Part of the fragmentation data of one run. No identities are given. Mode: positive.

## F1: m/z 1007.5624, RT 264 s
ProductMz & intensity \\
87.042 & 41 \\
89.057 & 76 \\
90.058 & 11 \\
102.067 & 9 \\
111.068 & 11 \\
124.076 & 24 \\
131.065 & 21 \\
133.082 & 100 \\
144.073 & 28 \\
146.090 & 30 \\
155.093 & 13 \\
161.108 & 10 \\
166.086 & 10 \\
177.105 & 76 \\
188.095 & 24 \\
199.116 & 20 \\
221.133 & 16 \\
243.138 & 10 \\
265.156 & 22 \\
309.176 & 19 \\
485.282 & 9 \\
1004.571 & 22 \\
1004.802 & 16 \\
1005.069 & 18 \\
1005.316 & 9 \\
1005.784 & 25 \\
1006.044 & 28 \\
1007.549 & 89 \\

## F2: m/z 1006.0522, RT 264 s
ProductMz & intensity \\
87.041 & 10 \\
89.057 & 68 \\
91.063 & 5 \\
102.064 & 11 \\
115.075 & 5 \\
117.086 & 11 \\
124.076 & 17 \\
133.080 & 100 \\
144.074 & 7 \\
155.094 & 8 \\
166.086 & 14 \\
168.099 & 6 \\
175.088 & 7 \\
177.105 & 21 \\
188.094 & 7 \\
199.122 & 7 \\
221.131 & 15 \\
243.141 & 8 \\
256.164 & 5 \\
265.157 & 17 \\
283.159 & 6 \\
287.165 & 7 \\
573.319 & 6 \\
947.529 & 6 \\
985.277 & 6 \\
1003.553 & 6 \\
1004.542 & 7 \\
1006.049 & 28 \\

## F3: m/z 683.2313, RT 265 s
ProductMz & intensity \\
80.054 & 13 \\
87.043 & 17 \\
89.058 & 76 \\
102.066 & 25 \\
117.089 & 14 \\
124.078 & 38 \\
131.067 & 9 \\
133.083 & 100 \\
134.086 & 6 \\
144.074 & 12 \\
146.090 & 32 \\
155.096 & 25 \\
166.086 & 13 \\
168.103 & 19 \\
175.091 & 8 \\
177.108 & 73 \\
178.111 & 6 \\
188.099 & 11 \\
190.116 & 12 \\
199.121 & 23 \\
210.111 & 13 \\
212.128 & 7 \\
219.116 & 6 \\
221.133 & 33 \\
232.123 & 10 \\
243.145 & 10 \\
254.135 & 9 \\
265.156 & 12 \\

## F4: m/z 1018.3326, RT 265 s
ProductMz & intensity \\
89.058 & 78 \\
117.087 & 12 \\
123.033 & 8 \\
133.083 & 100 \\
146.092 & 9 \\
155.095 & 10 \\
161.111 & 7 \\
168.104 & 19 \\
175.092 & 11 \\
177.106 & 49 \\
199.122 & 8 \\
221.131 & 19 \\
232.127 & 10 \\
254.136 & 7 \\
265.158 & 15 \\
309.175 & 12 \\
441.253 & 14 \\
893.614 & 8 \\
925.550 & 9 \\
1007.290 & 9 \\
1014.591 & 10 \\
1015.323 & 9 \\
1015.471 & 9 \\
1015.823 & 18 \\
1016.075 & 20 \\
1016.312 & 14 \\
1016.598 & 16 \\
1016.824 & 15 \\

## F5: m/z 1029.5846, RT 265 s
ProductMz & intensity \\
89.058 & 100 \\
102.067 & 15 \\
117.086 & 33 \\
122.060 & 15 \\
133.083 & 92 \\
146.093 & 20 \\
148.893 & 11 \\
155.094 & 25 \\
166.085 & 12 \\
168.103 & 14 \\
177.108 & 36 \\
188.097 & 24 \\
221.137 & 25 \\
251.069 & 15 \\
309.187 & 12 \\
310.180 & 11 \\
380.206 & 12 \\
539.323 & 10 \\
560.828 & 11 \\
789.431 & 12 \\
890.216 & 11 \\
991.531 & 11 \\
1018.067 & 17 \\
1025.920 & 13 \\
1026.583 & 27 \\
1026.845 & 15 \\
1027.090 & 31 \\
1027.821 & 24 \\

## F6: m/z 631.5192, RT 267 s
ProductMz & intensity \\
80.056 & 22 \\
87.046 & 15 \\
89.061 & 87 \\
90.064 & 4 \\
102.068 & 34 \\
117.091 & 8 \\
124.082 & 48 \\
131.070 & 7 \\
133.087 & 100 \\
134.090 & 7 \\
144.078 & 13 \\
146.096 & 36 \\
155.100 & 18 \\
166.091 & 13 \\
168.108 & 22 \\
175.094 & 7 \\
177.113 & 70 \\
188.105 & 11 \\
190.122 & 10 \\
199.127 & 23 \\
210.117 & 7 \\
212.135 & 6 \\
221.139 & 25 \\
232.129 & 5 \\
243.152 & 12 \\
254.146 & 5 \\
265.165 & 12 \\
437.239 & 4 \\

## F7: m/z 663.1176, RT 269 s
ProductMz & intensity \\
80.056 & 17 \\
87.046 & 18 \\
89.060 & 98 \\
102.069 & 30 \\
117.092 & 18 \\
124.082 & 34 \\
133.086 & 100 \\
144.077 & 11 \\
146.095 & 53 \\
155.101 & 25 \\
159.100 & 7 \\
164.104 & 9 \\
166.092 & 18 \\
168.108 & 25 \\
175.090 & 9 \\
177.113 & 60 \\
178.114 & 13 \\
188.107 & 21 \\
190.120 & 12 \\
199.129 & 18 \\
201.112 & 6 \\
208.129 & 7 \\
210.118 & 11 \\
221.140 & 32 \\
232.130 & 20 \\
243.150 & 18 \\
265.164 & 13 \\
279.816 & 8 \\

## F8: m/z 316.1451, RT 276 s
ProductMz & intensity \\
107.946 & 9 \\
124.075 & 12 \\
132.043 & 8 \\
135.098 & 8 \\
138.093 & 9 \\
143.048 & 9 \\
149.059 & 100 \\
151.061 & 12 \\
166.087 & 6 \\
178.051 & 8 \\
180.101 & 44 \\
181.060 & 6 \\
181.108 & 21 \\
192.010 & 8 \\
211.044 & 6 \\
222.048 & 13 \\
241.094 & 7 \\
242.074 & 6 \\
250.939 & 18 \\
255.086 & 7 \\
258.068 & 12 \\
280.933 & 7 \\
284.917 & 8 \\
297.225 & 7 \\
303.128 & 8 \\
303.172 & 13 \\
306.678 & 8 \\
308.906 & 6 \\

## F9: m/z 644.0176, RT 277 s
ProductMz & intensity \\
87.046 & 31 \\
89.061 & 62 \\
102.069 & 34 \\
124.082 & 32 \\
133.085 & 100 \\
134.091 & 37 \\
144.076 & 12 \\
146.092 & 13 \\
155.101 & 31 \\
161.121 & 11 \\
166.090 & 16 \\
168.110 & 33 \\
177.113 & 65 \\
179.098 & 12 \\
195.913 & 13 \\
199.119 & 21 \\
221.142 & 42 \\
236.126 & 15 \\
243.156 & 15 \\
244.817 & 11 \\
251.082 & 11 \\
330.171 & 11 \\
386.851 & 13 \\
460.278 & 12 \\
529.266 & 11 \\
620.789 & 11 \\
635.412 & 14 \\
644.010 & 26 \\

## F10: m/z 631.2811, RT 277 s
ProductMz & intensity \\
80.057 & 52 \\
87.045 & 16 \\
89.061 & 100 \\
102.069 & 35 \\
113.059 & 11 \\
117.091 & 33 \\
124.081 & 48 \\
131.072 & 16 \\
133.086 & 88 \\
146.092 & 30 \\
155.097 & 17 \\
166.091 & 26 \\
168.112 & 25 \\
175.097 & 12 \\
177.112 & 44 \\
188.107 & 22 \\
199.125 & 26 \\
221.136 & 24 \\
232.134 & 15 \\
265.165 & 11 \\
347.126 & 23 \\
354.359 & 11 \\
358.950 & 12 \\
365.140 & 25 \\
375.195 & 11 \\
400.126 & 11 \\
508.216 & 11 \\
631.283 & 75 \\

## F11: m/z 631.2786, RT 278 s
ProductMz & intensity \\
80.056 & 24 \\
89.060 & 64 \\
102.067 & 31 \\
117.090 & 8 \\
124.083 & 14 \\
131.073 & 11 \\
133.086 & 100 \\
146.096 & 16 \\
155.099 & 20 \\
166.092 & 13 \\
175.093 & 8 \\
177.114 & 36 \\
191.768 & 9 \\
199.120 & 15 \\
209.117 & 6 \\
230.153 & 7 \\
235.787 & 7 \\
236.059 & 6 \\
240.046 & 7 \\
259.896 & 8 \\
283.179 & 7 \\
309.186 & 6 \\
327.205 & 9 \\
329.114 & 9 \\
347.125 & 36 \\
365.137 & 28 \\
366.140 & 9 \\
595.326 & 8 \\

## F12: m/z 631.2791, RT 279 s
ProductMz & intensity \\
80.056 & 19 \\
87.046 & 31 \\
89.061 & 79 \\
102.068 & 65 \\
117.089 & 36 \\
124.083 & 72 \\
133.087 & 100 \\
146.094 & 30 \\
147.098 & 18 \\
177.112 & 89 \\
188.101 & 28 \\
190.099 & 18 \\
199.128 & 21 \\
200.131 & 13 \\
218.864 & 13 \\
221.135 & 24 \\
222.041 & 17 \\
232.129 & 19 \\
275.135 & 15 \\
280.145 & 13 \\
356.194 & 15 \\
365.139 & 32 \\
415.253 & 16 \\
551.319 & 17 \\
553.207 & 16 \\
584.009 & 14 \\
619.837 & 14 \\
631.276 & 49 \\

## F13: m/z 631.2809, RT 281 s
ProductMz & intensity \\
80.057 & 15 \\
83.053 & 12 \\
89.063 & 55 \\
102.063 & 18 \\
124.083 & 14 \\
133.085 & 56 \\
144.077 & 21 \\
146.095 & 10 \\
155.097 & 13 \\
177.111 & 28 \\
199.127 & 27 \\
204.033 & 11 \\
210.115 & 12 \\
240.055 & 17 \\
254.142 & 12 \\
265.142 & 16 \\
307.176 & 11 \\
329.123 & 21 \\
347.132 & 31 \\
365.138 & 25 \\
400.134 & 11 \\
401.136 & 19 \\
464.236 & 11 \\
506.206 & 21 \\
508.210 & 20 \\
535.188 & 11 \\
546.393 & 11 \\
631.282 & 100 \\

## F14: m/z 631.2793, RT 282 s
ProductMz & intensity \\
80.055 & 32 \\
87.046 & 8 \\
89.060 & 45 \\
102.067 & 16 \\
117.094 & 11 \\
124.081 & 13 \\
133.084 & 40 \\
144.077 & 12 \\
146.094 & 46 \\
155.099 & 11 \\
175.097 & 9 \\
177.113 & 24 \\
188.111 & 11 \\
222.047 & 12 \\
236.056 & 8 \\
251.826 & 9 \\
254.067 & 12 \\
347.133 & 30 \\
348.131 & 8 \\
355.138 & 9 \\
359.131 & 24 \\
365.140 & 58 \\
377.140 & 11 \\
379.203 & 10 \\
406.230 & 10 \\
464.249 & 8 \\
506.201 & 12 \\
631.280 & 100 \\

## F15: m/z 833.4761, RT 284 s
ProductMz & intensity \\
85.030 & 7 \\
87.046 & 8 \\
89.061 & 7 \\
133.085 & 9 \\
144.078 & 10 \\
210.114 & 10 \\
222.051 & 10 \\
222.966 & 9 \\
245.052 & 10 \\
246.985 & 7 \\
258.030 & 10 \\
340.221 & 8 \\
359.093 & 22 \\
377.102 & 12 \\
446.709 & 8 \\
505.974 & 8 \\
507.822 & 10 \\
513.391 & 9 \\
551.022 & 9 \\
575.443 & 9 \\
597.990 & 9 \\
620.036 & 7 \\
674.457 & 8 \\
679.393 & 9 \\
741.021 & 12 \\
766.983 & 8 \\
831.630 & 9 \\
833.467 & 100 \\

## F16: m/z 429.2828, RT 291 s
ProductMz & intensity \\
84.962 & 8 \\
105.071 & 7 \\
111.044 & 7 \\
120.084 & 5 \\
157.108 & 8 \\
177.017 & 5 \\
219.023 & 5 \\
225.030 & 5 \\
229.042 & 5 \\
269.931 & 5 \\
269.983 & 6 \\
282.022 & 6 \\
305.263 & 7 \\
320.918 & 9 \\
334.157 & 7 \\
360.054 & 6 \\
362.962 & 6 \\
363.833 & 5 \\
370.883 & 8 \\
382.868 & 10 \\
384.029 & 5 \\
387.231 & 6 \\
396.250 & 6 \\
398.048 & 7 \\
407.925 & 7 \\
419.237 & 5 \\
422.207 & 9 \\
429.284 & 100 \\

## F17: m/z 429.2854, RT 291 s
ProductMz & intensity \\
113.000 & 11 \\
149.057 & 11 \\
151.007 & 8 \\
164.971 & 6 \\
205.006 & 5 \\
219.022 & 6 \\
225.085 & 6 \\
228.179 & 6 \\
261.999 & 8 \\
265.985 & 6 \\
280.084 & 6 \\
282.013 & 9 \\
285.101 & 7 \\
296.982 & 7 \\
306.829 & 7 \\
308.779 & 8 \\
308.922 & 7 \\
313.165 & 10 \\
314.004 & 10 \\
320.115 & 6 \\
334.853 & 6 \\
341.143 & 6 \\
382.974 & 8 \\
387.245 & 6 \\
388.237 & 6 \\
427.049 & 6 \\
427.250 & 6 \\
429.283 & 100 \\

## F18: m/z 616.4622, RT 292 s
ProductMz & intensity \\
87.046 & 31 \\
89.059 & 64 \\
102.066 & 33 \\
117.089 & 72 \\
161.114 & 35 \\
175.128 & 32 \\
177.114 & 35 \\
181.044 & 29 \\
206.969 & 30 \\
212.912 & 31 \\
243.941 & 63 \\
245.941 & 62 \\
246.920 & 52 \\
248.913 & 52 \\
267.941 & 38 \\
269.939 & 61 \\
285.952 & 52 \\
289.941 & 35 \\
329.951 & 32 \\
358.702 & 31 \\
393.967 & 49 \\
413.979 & 44 \\
436.037 & 32 \\
457.986 & 51 \\
477.994 & 35 \\
540.007 & 100 \\
558.012 & 66 \\
599.441 & 51 \\

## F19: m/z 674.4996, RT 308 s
ProductMz & intensity \\
102.068 & 22 \\
115.081 & 28 \\
117.083 & 24 \\
117.096 & 24 \\
124.083 & 22 \\
131.005 & 29 \\
146.095 & 28 \\
155.111 & 33 \\
173.118 & 23 \\
222.120 & 26 \\
234.173 & 22 \\
285.885 & 25 \\
296.864 & 22 \\
298.129 & 23 \\
339.393 & 22 \\
391.087 & 22 \\
419.224 & 22 \\
444.760 & 24 \\
458.959 & 25 \\
481.935 & 36 \\
514.141 & 30 \\
566.876 & 34 \\
595.372 & 25 \\
597.424 & 25 \\
625.003 & 22 \\
631.094 & 34 \\
636.283 & 30 \\
674.499 & 100 \\

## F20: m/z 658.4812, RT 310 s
ProductMz & intensity \\
99.079 & 12 \\
117.091 & 100 \\
118.093 & 12 \\
124.079 & 12 \\
175.132 & 77 \\
176.137 & 10 \\
177.112 & 11 \\
180.134 & 10 \\
209.125 & 9 \\
229.042 & 10 \\
233.178 & 29 \\
251.082 & 11 \\
254.142 & 11 \\
284.892 & 11 \\
291.211 & 18 \\
309.941 & 11 \\
318.061 & 9 \\
338.113 & 12 \\
349.258 & 16 \\
353.327 & 9 \\
407.300 & 10 \\
424.143 & 14 \\
483.340 & 18 \\
493.262 & 14 \\
499.270 & 16 \\
537.796 & 11 \\
577.169 & 11 \\
654.339 & 10 \\

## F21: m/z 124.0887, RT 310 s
ProductMz & intensity \\
84.963 & 7 \\
113.968 & 5 \\
124.087 & 100 \\

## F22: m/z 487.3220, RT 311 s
ProductMz & intensity \\
80.946 & 5 \\
136.922 & 8 \\
157.025 & 6 \\
157.049 & 7 \\
162.114 & 17 \\
171.943 & 6 \\
175.071 & 11 \\
209.019 & 5 \\
261.068 & 6 \\
262.977 & 8 \\
276.972 & 6 \\
292.022 & 8 \\
312.969 & 10 \\
325.175 & 8 \\
331.183 & 8 \\
339.946 & 5 \\
373.249 & 6 \\
375.684 & 5 \\
382.021 & 5 \\
412.053 & 5 \\
420.180 & 6 \\
426.999 & 5 \\
443.512 & 6 \\
445.277 & 5 \\
465.164 & 5 \\
471.188 & 5 \\
485.215 & 5 \\
487.324 & 100 \\

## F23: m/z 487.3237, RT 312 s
ProductMz & intensity \\
143.044 & 9 \\
162.114 & 11 \\
196.020 & 6 \\
201.039 & 6 \\
204.939 & 4 \\
227.122 & 5 \\
235.019 & 4 \\
252.899 & 4 \\
291.176 & 5 \\
299.261 & 5 \\
301.198 & 4 \\
312.140 & 4 \\
320.116 & 6 \\
328.856 & 6 \\
338.201 & 6 \\
341.093 & 8 \\
370.991 & 5 \\
371.220 & 5 \\
410.049 & 7 \\
412.097 & 5 \\
428.888 & 5 \\
438.521 & 4 \\
441.138 & 4 \\
447.062 & 4 \\
465.544 & 6 \\
478.535 & 6 \\
484.316 & 6 \\
487.322 & 100 \\

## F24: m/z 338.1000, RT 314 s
ProductMz & intensity \\
102.051 & 25 \\
133.065 & 100 \\
134.067 & 20 \\
135.009 & 55 \\
136.996 & 23 \\
137.096 & 22 \\
153.018 & 23 \\
168.032 & 27 \\
171.119 & 28 \\
178.010 & 21 \\
190.925 & 24 \\
191.048 & 18 \\
202.023 & 23 \\
205.087 & 26 \\
215.898 & 26 \\
223.139 & 26 \\
248.850 & 28 \\
259.913 & 23 \\
263.077 & 32 \\
275.895 & 22 \\
279.066 & 47 \\
279.233 & 20 \\
304.975 & 21 \\
308.941 & 28 \\
308.981 & 22 \\
322.130 & 17 \\
334.199 & 17 \\
336.219 & 23 \\

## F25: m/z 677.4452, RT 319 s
ProductMz & intensity \\
95.084 & 8 \\
102.068 & 9 \\
133.085 & 9 \\
152.020 & 7 \\
174.958 & 8 \\
178.961 & 7 \\
187.080 & 7 \\
228.958 & 9 \\
232.122 & 12 \\
256.821 & 8 \\
269.956 & 8 \\
284.979 & 7 \\
285.247 & 8 \\
287.129 & 7 \\
312.304 & 9 \\
327.052 & 9 \\
426.457 & 10 \\
444.067 & 9 \\
491.202 & 8 \\
497.194 & 9 \\
499.967 & 8 \\
502.274 & 10 \\
508.741 & 10 \\
543.751 & 8 \\
602.736 & 7 \\
664.614 & 8 \\
675.412 & 14 \\
677.453 & 100 \\

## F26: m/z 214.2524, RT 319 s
ProductMz & intensity \\
149.939 & 13 \\
159.115 & 6 \\
162.007 & 14 \\
180.103 & 5 \\
187.015 & 8 \\
190.080 & 11 \\
190.180 & 8 \\
190.964 & 6 \\
191.090 & 11 \\
195.127 & 8 \\
214.249 & 100 \\

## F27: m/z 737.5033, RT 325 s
ProductMz & intensity \\
87.043 & 2 \\
133.086 & 2 \\
177.112 & 4 \\
184.072 & 2 \\
212.136 & 2 \\
235.794 & 2 \\
250.114 & 2 \\
279.995 & 1 \\
331.038 & 1 \\
339.005 & 1 \\
348.947 & 1 \\
436.020 & 2 \\
479.026 & 1 \\
565.948 & 2 \\
569.270 & 2 \\
587.051 & 3 \\
630.919 & 2 \\
633.875 & 2 \\
656.406 & 1 \\
660.090 & 2 \\
661.444 & 2 \\
688.071 & 1 \\
695.550 & 1 \\
728.197 & 2 \\
729.913 & 1 \\
735.565 & 3 \\
735.899 & 2 \\
737.502 & 100 \\

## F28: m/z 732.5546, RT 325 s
ProductMz & intensity \\
81.019 & 22 \\
89.061 & 27 \\
117.092 & 39 \\
118.094 & 22 \\
131.001 & 22 \\
144.065 & 27 \\
157.126 & 25 \\
162.118 & 26 \\
166.096 & 35 \\
184.067 & 34 \\
215.033 & 20 \\
216.905 & 24 \\
266.880 & 22 \\
267.970 & 21 \\
276.918 & 21 \\
325.128 & 20 \\
367.170 & 20 \\
423.319 & 29 \\
523.412 & 32 \\
585.170 & 25 \\
595.338 & 22 \\
625.831 & 23 \\
627.877 & 23 \\
640.796 & 23 \\
648.008 & 28 \\
675.199 & 27 \\
726.014 & 25 \\
732.545 & 100 \\

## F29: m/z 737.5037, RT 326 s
ProductMz & intensity \\
102.068 & 1 \\
124.079 & 1 \\
144.078 & 2 \\
155.015 & 1 \\
157.086 & 1 \\
168.111 & 3 \\
184.075 & 1 \\
226.942 & 1 \\
257.269 & 1 \\
305.307 & 1 \\
315.150 & 1 \\
322.845 & 1 \\
386.874 & 1 \\
536.566 & 1 \\
565.138 & 1 \\
632.623 & 1 \\
666.749 & 1 \\
668.774 & 1 \\
674.348 & 1 \\
677.683 & 1 \\
679.386 & 1 \\
689.335 & 1 \\
690.149 & 1 \\
693.750 & 1 \\
696.562 & 1 \\
713.012 & 1 \\
731.484 & 1 \\
737.502 & 100 \\

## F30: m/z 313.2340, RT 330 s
ProductMz & intensity \\
80.950 & 9 \\
99.075 & 9 \\
105.031 & 8 \\
133.034 & 6 \\
145.081 & 6 \\
149.060 & 42 \\
150.068 & 8 \\
155.139 & 11 \\
161.098 & 10 \\
240.875 & 10 \\
247.018 & 6 \\
253.129 & 9 \\
263.133 & 5 \\
269.993 & 8 \\
290.044 & 7 \\
290.888 & 11 \\
293.209 & 6 \\
295.252 & 5 \\
297.225 & 8 \\
313.234 & 100 \\

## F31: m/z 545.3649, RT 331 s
ProductMz & intensity \\
87.045 & 6 \\
89.060 & 5 \\
102.066 & 6 \\
124.080 & 9 \\
133.085 & 6 \\
146.093 & 5 \\
162.114 & 5 \\
175.141 & 5 \\
178.008 & 5 \\
183.118 & 5 \\
185.080 & 7 \\
218.992 & 7 \\
236.956 & 5 \\
247.788 & 6 \\
282.758 & 7 \\
290.060 & 5 \\
298.962 & 6 \\
378.166 & 6 \\
385.159 & 5 \\
405.143 & 5 \\
441.772 & 5 \\
448.015 & 5 \\
487.505 & 6 \\
497.163 & 7 \\
503.322 & 11 \\
514.949 & 8 \\
524.211 & 5 \\
545.367 & 100 \\

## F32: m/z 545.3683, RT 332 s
ProductMz & intensity \\
84.954 & 4 \\
87.046 & 4 \\
104.100 & 4 \\
212.132 & 5 \\
221.135 & 5 \\
254.145 & 5 \\
255.070 & 4 \\
263.142 & 5 \\
265.175 & 10 \\
291.976 & 4 \\
294.829 & 5 \\
340.876 & 5 \\
382.016 & 7 \\
415.230 & 6 \\
424.987 & 5 \\
431.030 & 5 \\
434.190 & 4 \\
450.254 & 5 \\
471.002 & 5 \\
475.224 & 4 \\
494.790 & 7 \\
495.260 & 4 \\
501.127 & 6 \\
507.042 & 5 \\
510.346 & 6 \\
511.852 & 5 \\
526.224 & 5 \\
545.364 & 100 \\

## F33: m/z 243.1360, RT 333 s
ProductMz & intensity \\
125.117 & 7 \\
127.047 & 8 \\
131.030 & 8 \\
160.947 & 9 \\
185.036 & 5 \\
198.143 & 4 \\
199.150 & 6 \\
202.017 & 8 \\
205.027 & 8 \\
207.014 & 5 \\
207.133 & 4 \\
221.161 & 5 \\
240.097 & 8 \\
243.135 & 100 \\

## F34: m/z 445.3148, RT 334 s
ProductMz & intensity \\
98.102 & 6 \\
114.113 & 6 \\
125.098 & 6 \\
216.975 & 5 \\
221.135 & 4 \\
230.981 & 4 \\
233.035 & 5 \\
250.996 & 6 \\
251.095 & 5 \\
276.917 & 5 \\
277.000 & 4 \\
285.110 & 10 \\
304.143 & 5 \\
357.101 & 5 \\
381.015 & 6 \\
398.153 & 4 \\
401.995 & 9 \\
410.092 & 5 \\
411.015 & 6 \\
417.676 & 6 \\
418.956 & 10 \\
419.173 & 9 \\
426.331 & 6 \\
442.194 & 6 \\
443.198 & 6 \\
443.290 & 7 \\
443.335 & 6 \\
445.313 & 100 \\

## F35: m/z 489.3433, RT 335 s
ProductMz & intensity \\
129.128 & 12 \\
133.016 & 9 \\
141.075 & 12 \\
154.944 & 9 \\
162.103 & 7 \\
176.938 & 11 \\
220.930 & 7 \\
237.107 & 9 \\
270.960 & 12 \\
276.998 & 17 \\
295.126 & 8 \\
343.180 & 8 \\
354.895 & 8 \\
368.012 & 8 \\
370.946 & 7 \\
388.088 & 8 \\
407.211 & 9 \\
425.909 & 9 \\
426.958 & 7 \\
430.262 & 7 \\
432.926 & 12 \\
444.987 & 7 \\
454.965 & 7 \\
464.036 & 8 \\
474.955 & 7 \\
479.223 & 10 \\
487.361 & 11 \\
489.341 & 100 \\

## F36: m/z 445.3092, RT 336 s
ProductMz & intensity \\
132.959 & 6 \\
141.020 & 5 \\
175.011 & 6 \\
194.895 & 6 \\
225.093 & 5 \\
226.094 & 7 \\
227.103 & 5 \\
262.151 & 6 \\
285.223 & 4 \\
291.020 & 8 \\
301.258 & 4 \\
330.925 & 4 \\
338.924 & 3 \\
358.850 & 3 \\
360.157 & 6 \\
367.110 & 4 \\
379.090 & 4 \\
389.995 & 5 \\
391.280 & 4 \\
401.165 & 6 \\
409.008 & 4 \\
419.170 & 7 \\
442.386 & 4 \\
445.315 & 100 \\

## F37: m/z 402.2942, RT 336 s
ProductMz & intensity \\
97.991 & 16 \\
99.046 & 18 \\
121.989 & 16 \\
133.966 & 15 \\
135.006 & 17 \\
142.069 & 17 \\
159.002 & 14 \\
162.117 & 19 \\
168.809 & 16 \\
210.889 & 12 \\
229.078 & 13 \\
254.929 & 15 \\
264.017 & 15 \\
267.956 & 12 \\
287.043 & 17 \\
307.094 & 26 \\
332.867 & 12 \\
341.240 & 17 \\
357.927 & 25 \\
359.017 & 20 \\
386.783 & 21 \\
402.288 & 100 \\

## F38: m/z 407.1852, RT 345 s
ProductMz & intensity \\
81.071 & 10 \\
170.894 & 5 \\
173.129 & 8 \\
177.098 & 11 \\
184.065 & 6 \\
194.982 & 7 \\
196.994 & 8 \\
220.826 & 8 \\
228.925 & 6 \\
244.036 & 10 \\
250.934 & 8 \\
277.153 & 5 \\
280.955 & 5 \\
288.946 & 5 \\
291.010 & 8 \\
317.193 & 5 \\
327.032 & 12 \\
329.116 & 6 \\
339.231 & 5 \\
346.897 & 7 \\
357.225 & 6 \\
359.233 & 6 \\
363.846 & 5 \\
369.190 & 5 \\
377.246 & 7 \\
379.033 & 5 \\
405.256 & 5 \\
407.180 & 100 \\

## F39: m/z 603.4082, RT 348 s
ProductMz & intensity \\
87.048 & 6 \\
89.058 & 5 \\
102.070 & 5 \\
133.096 & 10 \\
137.064 & 7 \\
143.146 & 7 \\
164.100 & 6 \\
165.071 & 7 \\
190.082 & 8 \\
203.042 & 10 \\
203.101 & 7 \\
308.097 & 5 \\
336.204 & 7 \\
337.127 & 6 \\
338.126 & 5 \\
341.309 & 43 \\
342.309 & 18 \\
382.017 & 6 \\
460.397 & 7 \\
477.329 & 5 \\
503.867 & 8 \\
529.430 & 8 \\
557.276 & 7 \\
560.036 & 6 \\
567.997 & 6 \\
584.333 & 8 \\
585.337 & 5 \\
603.411 & 100 \\

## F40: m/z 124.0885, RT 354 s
ProductMz & intensity \\
101.945 & 7 \\
124.085 & 100 \\

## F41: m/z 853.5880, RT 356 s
ProductMz & intensity \\
117.080 & 3 \\
188.097 & 2 \\
220.870 & 2 \\
228.900 & 2 \\
299.946 & 2 \\
328.894 & 2 \\
332.008 & 3 \\
389.081 & 2 \\
406.103 & 2 \\
427.801 & 2 \\
462.356 & 2 \\
489.171 & 3 \\
581.649 & 3 \\
605.026 & 2 \\
656.123 & 2 \\
710.910 & 2 \\
734.249 & 2 \\
746.334 & 2 \\
754.104 & 2 \\
785.141 & 2 \\
790.033 & 2 \\
812.082 & 3 \\
849.643 & 2 \\
850.660 & 3 \\
851.049 & 2 \\
851.554 & 2 \\
851.648 & 3 \\
853.589 & 100 \\

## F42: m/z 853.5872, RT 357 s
ProductMz & intensity \\
125.036 & 2 \\
174.946 & 2 \\
184.070 & 3 \\
234.941 & 3 \\
279.079 & 2 \\
330.200 & 3 \\
338.077 & 2 \\
395.030 & 3 \\
396.268 & 2 \\
415.207 & 2 \\
437.014 & 2 \\
454.294 & 2 \\
484.775 & 2 \\
515.021 & 2 \\
517.008 & 2 \\
523.164 & 2 \\
530.932 & 2 \\
562.935 & 2 \\
614.191 & 3 \\
697.642 & 3 \\
702.031 & 2 \\
779.860 & 3 \\
809.043 & 3 \\
830.040 & 2 \\
832.068 & 3 \\
849.634 & 3 \\
851.450 & 2 \\
853.587 & 100 \\

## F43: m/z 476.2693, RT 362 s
ProductMz & intensity \\
100.047 & 9 \\
120.965 & 10 \\
140.115 & 11 \\
145.996 & 8 \\
195.006 & 9 \\
201.071 & 9 \\
239.253 & 11 \\
277.096 & 9 \\
292.107 & 9 \\
313.261 & 9 \\
327.085 & 19 \\
339.304 & 14 \\
346.192 & 9 \\
346.966 & 11 \\
348.027 & 13 \\
397.243 & 9 \\
415.227 & 14 \\
422.996 & 10 \\
430.033 & 9 \\
431.016 & 12 \\
433.232 & 55 \\
434.244 & 16 \\
438.245 & 13 \\
442.010 & 9 \\
456.085 & 39 \\
457.096 & 11 \\
458.088 & 25 \\
476.271 & 100 \\

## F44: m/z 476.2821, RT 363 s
ProductMz & intensity \\
151.154 & 12 \\
172.954 & 11 \\
193.102 & 8 \\
195.003 & 11 \\
217.123 & 10 \\
251.080 & 8 \\
285.241 & 11 \\
313.278 & 29 \\
314.271 & 9 \\
348.032 & 20 \\
349.034 & 8 \\
354.266 & 9 \\
363.045 & 14 \\
363.305 & 8 \\
370.119 & 7 \\
380.073 & 9 \\
411.033 & 7 \\
433.240 & 82 \\
434.229 & 22 \\
444.492 & 7 \\
449.200 & 9 \\
456.086 & 24 \\
456.130 & 11 \\
457.102 & 16 \\
457.446 & 10 \\
458.074 & 8 \\
474.091 & 12 \\
476.277 & 100 \\

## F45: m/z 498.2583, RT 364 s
ProductMz & intensity \\
86.098 & 8 \\
123.115 & 6 \\
124.037 & 5 \\
129.059 & 8 \\
150.061 & 6 \\
161.037 & 6 \\
165.000 & 5 \\
184.072 & 100 \\
185.077 & 11 \\
199.038 & 9 \\
251.083 & 5 \\
263.078 & 6 \\
292.899 & 7 \\
313.291 & 9 \\
313.369 & 7 \\
323.995 & 5 \\
325.903 & 6 \\
370.070 & 5 \\
406.129 & 8 \\
433.045 & 5 \\
437.210 & 9 \\
438.201 & 7 \\
455.352 & 5 \\
467.191 & 5 \\
481.250 & 9 \\
496.282 & 7 \\
496.341 & 22 \\
498.260 & 19 \\

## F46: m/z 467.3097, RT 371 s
ProductMz & intensity \\
117.090 & 12 \\
134.996 & 10 \\
135.082 & 8 \\
140.996 & 8 \\
154.998 & 8 \\
162.999 & 8 \\
184.078 & 7 \\
189.127 & 11 \\
249.073 & 14 \\
268.118 & 7 \\
312.328 & 11 \\
327.263 & 7 \\
327.291 & 37 \\
343.216 & 8 \\
352.162 & 10 \\
388.867 & 7 \\
390.041 & 10 \\
417.822 & 10 \\
427.342 & 9 \\
428.926 & 7 \\
429.287 & 7 \\
431.112 & 7 \\
445.001 & 14 \\
451.179 & 8 \\
463.493 & 8 \\
464.298 & 8 \\
465.310 & 20 \\
467.314 & 100 \\

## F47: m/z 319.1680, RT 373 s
ProductMz & intensity \\
125.020 & 7 \\
130.982 & 12 \\
136.936 & 7 \\
142.949 & 7 \\
178.997 & 7 \\
237.039 & 8 \\
248.016 & 11 \\
263.075 & 6 \\
279.080 & 7 \\
317.174 & 9 \\
317.232 & 9 \\
319.167 & 100 \\

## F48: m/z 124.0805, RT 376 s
ProductMz & intensity \\
83.060 & 75 \\
84.046 & 100 \\
84.963 & 82 \\
115.962 & 86 \\

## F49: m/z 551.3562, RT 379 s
ProductMz & intensity \\
89.060 & 10 \\
145.994 & 7 \\
153.096 & 8 \\
173.123 & 13 \\
179.105 & 7 \\
240.128 & 7 \\
266.859 & 8 \\
278.142 & 11 \\
323.262 & 15 \\
332.954 & 11 \\
339.114 & 8 \\
375.241 & 7 \\
377.398 & 7 \\
397.191 & 7 \\
403.121 & 7 \\
404.051 & 10 \\
406.668 & 7 \\
449.552 & 8 \\
463.184 & 7 \\
468.668 & 7 \\
473.288 & 8 \\
478.381 & 7 \\
490.387 & 8 \\
515.249 & 9 \\
519.009 & 8 \\
549.234 & 12 \\
549.276 & 10 \\
551.357 & 100 \\

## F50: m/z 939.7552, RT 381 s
ProductMz & intensity \\
321.211 & 9 \\
339.221 & 47 \\
340.223 & 10 \\
345.239 & 19 \\
357.233 & 55 \\
358.235 & 11 \\
359.237 & 3 \\
375.242 & 24 \\
376.248 & 5 \\
639.489 & 100 \\
640.493 & 42 \\
641.492 & 9 \\

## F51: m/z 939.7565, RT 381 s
ProductMz & intensity \\
321.211 & 8 \\
339.221 & 36 \\
340.227 & 7 \\
345.237 & 13 \\
357.232 & 43 \\
358.236 & 7 \\
375.242 & 22 \\
376.247 & 6 \\
639.489 & 100 \\
640.493 & 39 \\
641.497 & 9 \\

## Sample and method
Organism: Homo sapiens
MS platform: impact
Preparation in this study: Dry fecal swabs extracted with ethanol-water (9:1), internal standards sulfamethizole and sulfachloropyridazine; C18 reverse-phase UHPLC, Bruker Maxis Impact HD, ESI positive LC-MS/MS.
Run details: clinical group: healthy; material: feces; method: C18 reverse phase, ESI positive, Maxis Impact HD; extract: ethanol-water (9:1); time: day 24
Title: Malawi Legume Study
